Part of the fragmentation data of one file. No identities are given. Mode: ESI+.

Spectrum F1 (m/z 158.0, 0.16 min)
LARGE (50-100%): [117.0	158.0]
MEDIUM (10-50%): [107.0	79.0]
SMALL (0-10%): [80.5	73.0]

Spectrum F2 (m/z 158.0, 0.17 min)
LARGE (50-100%): [117.0]
MEDIUM (10-50%): [107.0	79.0]
SMALL (0-10%): [80.5	73.0]

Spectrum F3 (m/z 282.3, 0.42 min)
LARGE (50-100%): [265.3	247.2]
MEDIUM (10-50%): [169.9]
SMALL (0-10%): [149.1	135.1	163.1	189.1	191.2	177.2	212.2	109.1]

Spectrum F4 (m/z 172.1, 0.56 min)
LARGE (50-100%): [140.1]
MEDIUM (10-50%): [169.9	108.0	80.5]
SMALL (0-10%): [70.1	86.3	132.7	169.9	109.4	145.8	106.6	100.3	122.2	64.3	91.0	63.0	93.8	109.1	99.6	53.0	95.5	100.4	100.0	69.6	119.2]

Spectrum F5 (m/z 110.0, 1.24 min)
LARGE (50-100%): [90.5]
MEDIUM (10-50%): [98.0	84.0	90.0	99.5]
SMALL (0-10%): [83.5	80.5	83.0	89.5	79.0	97.0	86.2]

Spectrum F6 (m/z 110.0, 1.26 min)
LARGE (50-100%): [90.5]
MEDIUM (10-50%): [98.0	84.0	99.5	90.0]
SMALL (0-10%): [79.0	83.0	80.5	89.5	86.3	70.0	79.2	70.0]

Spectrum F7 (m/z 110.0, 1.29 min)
LARGE (50-100%): [89.5	83.0]
MEDIUM (10-50%): [98.5	69.0]
SMALL (0-10%): [78.0	89.0	97.0]

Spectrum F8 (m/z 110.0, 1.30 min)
LARGE (50-100%): [89.5	83.0]
MEDIUM (10-50%): [98.5	69.0	78.0]
SMALL (0-10%): [89.0	80.5]

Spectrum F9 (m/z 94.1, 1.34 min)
LARGE (50-100%): [73.5]
MEDIUM (10-50%): [67.0	82.5	80.5	62.0]
SMALL (0-10%): [53.0	57.6	86.2	82.8	53.6	76.6	65.2	55.1	94.3	59.5	77.4	90.5	76.8	62.8]

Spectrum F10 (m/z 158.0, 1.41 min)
LARGE (50-100%): [117.0	158.0]
MEDIUM (10-50%): [107.0	79.0]
SMALL (0-10%): [80.5	86.2	86.2	86.3	73.0]

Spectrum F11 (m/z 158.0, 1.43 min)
LARGE (50-100%): [117.0]
MEDIUM (10-50%): [107.0	79.0]
SMALL (0-10%): [73.0	80.5	86.3	158.0	86.2]

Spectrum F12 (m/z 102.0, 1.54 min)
LARGE (50-100%): [61.0]
MEDIUM (10-50%): [81.5	70.0]
SMALL (0-10%): [86.2	102.1	90.5]

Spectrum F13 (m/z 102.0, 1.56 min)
LARGE (50-100%): [61.0]
MEDIUM (10-50%): [81.5	70.0]
SMALL (0-10%): [90.5]

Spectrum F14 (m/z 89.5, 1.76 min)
LARGE (50-100%): [89.5	83.0]
MEDIUM (10-50%): [78.0	69.0]
SMALL (0-10%): [80.5	80.5	86.2	86.3	65.1	69.7	53.9	57.1	74.2	67.2]

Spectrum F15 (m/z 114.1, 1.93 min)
LARGE (50-100%): [114.1]
MEDIUM (10-50%): [114.1	80.5	93.5]
SMALL (0-10%): [86.2	109.4	86.2	73.0	86.6	81.1	83.1	101.0	110.3	71.1	68.1	56.9	58.7	71.5	66.9	61.0	77.0	57.6	64.2]

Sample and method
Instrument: LTQ Orbitrap Discovery (Thermo Scientific)
Run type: standard
Material: standard: 1%2C7-Dimethyluric_acid
Data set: MetaboLights MTBLS20 - GNPS Annotation of the human adult urinary metabolome and metabolite identification using ultra high performance liquid chromatography coupled to a LTQ-Orbitrap mass spectrometer
